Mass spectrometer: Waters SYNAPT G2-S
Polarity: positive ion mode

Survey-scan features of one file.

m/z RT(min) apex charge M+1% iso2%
122.943 1.40 1.5e2 - - -
149.062 1.44 2.6e2 - - -
217.108 1.44 2.6e2 - - -
505.110 1.44 2.3e2 - - -
257.179 1.44 1.9e2 - - -
259.944 1.47 2.5e2 - - -
781.160 1.47 2.4e2 - - -
285.212 1.47 1.6e2 - - -
118.088 1.47 1.3e2 - - -
376.364 1.50 3.1e2 - - -
366.414 1.50 3.0e2 - - -
143.032 1.50 1.8e2 - - -
309.874 1.56 3.0e2 - - -
429.250 1.56 2.2e2 - - -
501.289 1.56 2.1e2 - - -
327.389 1.59 2.7e2 - - -
199.184 1.59 2.2e2 - - -
576.864 1.59 1.8e2 - - -
854.186 1.59 1.5e2 - - -
144.034 1.62 2.7e2 - - -
664.466 1.62 1.3e2 - - -
400.990 1.62 1.2e2 - - -
128.120 1.69 2.2e2 - - -
91.055 1.74 2.9e2 - - -
706.144 1.74 2.8e2 - - -
138.104 1.74 2.7e2 - - -
947.304 1.74 2.5e2 - - -
431.095 1.74 2.5e2 - - -
197.131 1.74 1.4e2 - - -
365.112 1.78 3.0e2 - - -
416.044 1.78 2.9e2 - - -
346.292 1.78 2.4e2 - - -
233.077 1.78 2.4e2 - - -
371.071 1.81 3.0e2 - - -
837.245 1.81 2.7e2 - - -
366.413 1.81 2.6e2 - - -
253.147 1.81 2.2e2 - - -
273.172 1.81 1.6e2 - - -
631.127 1.84 2.7e2 - - -
126.079 1.84 2.4e2 - - -
551.513 1.84 2.2e2 - - -
327.385 1.84 2.1e2 - - -
483.185 1.84 1.6e2 - - -
101.010 1.87 2.7e2 - - -
360.965 1.87 2.3e2 - - -
136.089 1.87 2.3e2 - - -
846.718 1.87 2.1e2 - - -
83.999 1.87 1.8e2 - - -
133.066 1.87 1.6e2 - - -
240.236 1.91 2.4e2 - - -
298.830 1.91 2.2e2 - - -
186.996 1.91 2.2e2 - - -
98.962 1.91 1.9e2 - - -
928.209 1.91 1.7e2 - - -
781.162 1.91 1.4e2 - - -
772.251 1.96 3.1e2 - - -
515.246 1.96 3.1e2 - - -
143.038 1.96 2.8e2 - - -
237.083 1.96 2.2e2 - - -
707.142 1.96 1.9e2 - - -
167.094 1.96 1.7e2 - - -
103.957 2.00 3.0e2 - - -
731.141 2.00 2.0e2 - - -
180.980 2.00 1.9e2 - - -
256.265 2.03 2.5e2 - - -
332.969 2.06 3.0e2 - - -
430.096 2.06 2.9e2 - - -
219.145 2.06 2.5e2 - - -
831.700 2.06 1.9e2 - - -
699.224 2.06 1.7e2 - - -
195.124 2.06 1.5e2 - - -
99.980 2.09 3.1e2 - - -
221.088 2.09 3.1e2 - - -
505.115 2.09 2.5e2 - - -
242.869 2.09 2.1e2 - - -
224.896 2.13 3.2e2 - - -
170.131 2.13 3.0e2 - - -
305.161 2.13 2.7e2 - - -
489.062 2.13 2.5e2 - - -
551.512 2.13 2.2e2 - - -
845.715 2.13 1.8e2 - - -
853.187 2.18 3.0e2 - - -
166.089 2.18 3.0e2 - - -
229.149 2.18 2.3e2 - - -
158.098 2.18 1.9e2 - - -
772.258 2.18 1.7e2 - - -
161.097 2.18 1.7e2 - - -
1151.266 2.18 1.6e2 - - -
540.171 2.21 2.1e2 - - -
84.996 2.21 1.7e2 - - -
282.855 2.21 1.6e2 - - -
560.894 2.25 2.7e2 - - -
689.220 2.25 2.6e2 - - -
187.129 2.25 1.5e2 - - -
374.385 2.25 1.4e2 - - -
127.000 2.28 2.7e2 - - -
817.684 2.28 2.1e2 - - -
836.241 2.31 3.0e2 - - -
505.113 2.31 2.3e2 - - -
283.052 2.31 1.5e2 - - -
780.170 2.37 2.7e2 - - -
429.246 2.37 2.6e2 - - -
173.083 2.37 1.2e2 - - -
164.923 2.40 3.1e2 - - -
346.318 2.40 2.2e2 - - -
700.229 2.40 2.1e2 - - -
332.956 2.40 1.9e2 - - -
256.269 2.40 1.6e2 - - -
219.179 2.43 2.4e2 - - -
417.043 2.43 2.3e2 - - -
325.850 2.43 2.3e2 - - -
281.850 2.43 2.0e2 - - -
431.095 2.43 1.9e2 - - -
774.249 2.43 1.8e2 - - -
228.271 2.47 2.0e2 - - -
212.845 2.47 2.0e2 - - -
530.536 2.47 1.4e2 - - -
408.367 2.47 1.4e2 - - -
297.051 2.50 3.0e2 - - -
186.996 2.50 2.1e2 - - -
520.145 2.50 1.8e2 - - -
228.237 2.53 2.5e2 - - -
144.035 2.53 2.5e2 - - -
346.352 2.53 2.5e2 - - -
371.107 2.53 1.8e2 - - -
551.513 2.53 1.5e2 - - -
752.240 2.59 2.6e2 - - -
286.315 2.59 2.6e2 - - -
773.255 2.59 1.9e2 - - -
504.116 2.62 2.6e2 - - -
102.970 2.62 1.4e2 - - -
928.206 2.65 3.0e2 - - -
837.267 2.65 2.3e2 - - -
270.108 2.65 2.0e2 - - -
127.000 2.65 1.8e2 - - -
780.165 2.65 1.8e2 - - -
166.088 2.69 2.5e2 - - -
199.184 2.69 2.0e2 - - -
126.078 2.69 2.0e2 - - -
210.996 2.72 2.4e2 - - -
114.895 2.72 2.4e2 - - -
98.921 2.72 1.8e2 - - -
253.147 2.75 2.2e2 - - -
128.120 2.75 2.0e2 - - -
615.188 2.75 1.4e2 - - -
163.100 2.81 2.9e2 - - -
99.980 2.81 2.8e2 - - -
237.083 2.81 2.6e2 - - -
153.115 2.81 2.0e2 - - -
122.073 2.81 2.0e2 - - -
261.135 2.81 1.8e2 - - -
283.054 2.81 1.5e2 - - -
488.517 2.84 3.1e2 - - -
874.289 2.84 2.8e2 - - -
282.855 2.84 1.6e2 - - -
243.291 2.84 1.5e2 - - -
327.386 2.87 2.6e2 - - -
157.978 2.87 2.6e2 - - -
846.274 2.87 2.0e2 - - -
256.270 2.87 1.8e2 - - -
309.875 2.90 1.6e2 - - -
715.173 2.90 1.6e2 - - -
149.062 2.90 1.5e2 - - -
357.072 2.94 3.1e2 - - -
217.109 2.94 2.7e2 - - -
698.225 2.94 2.6e2 - - -
911.278 2.94 2.5e2 - - -
409.190 2.94 1.6e2 - - -
753.250 2.94 1.6e2 - - -
129.104 2.94 1.3e2 - - -
240.869 2.97 2.9e2 - - -
501.289 2.97 2.4e2 - - -
233.077 2.97 2.1e2 - - -
332.299 2.97 1.4e2 - - -
707.146 3.03 2.4e2 - - -
422.482 3.03 2.3e2 - - -
270.106 3.03 2.2e2 - - -
374.323 3.03 2.0e2 - - -
837.258 3.03 1.9e2 - - -
577.135 3.03 1.8e2 - - -
141.915 3.03 1.6e2 - - -
195.125 3.03 1.5e2 - - -
176.878 3.03 1.3e2 - - -
763.231 3.06 2.8e2 - - -
332.310 3.06 2.4e2 - - -
221.088 3.06 2.4e2 - - -
200.240 3.06 1.6e2 - - -
126.024 3.09 2.6e2 - - -
984.302 3.12 2.8e2 - - -
422.477 3.16 2.4e2 - - -
853.187 3.16 2.1e2 - - -
182.113 3.16 2.1e2 - - -
706.144 3.16 1.8e2 - - -
416.044 3.16 1.8e2 - - -
349.334 3.16 1.4e2 - - -
949.305 3.21 3.0e2 - - -
192.127 3.21 3.0e2 - - -
138.105 3.21 2.6e2 - - -
332.994 3.21 2.4e2 - - -
773.251 3.21 1.9e2 - - -
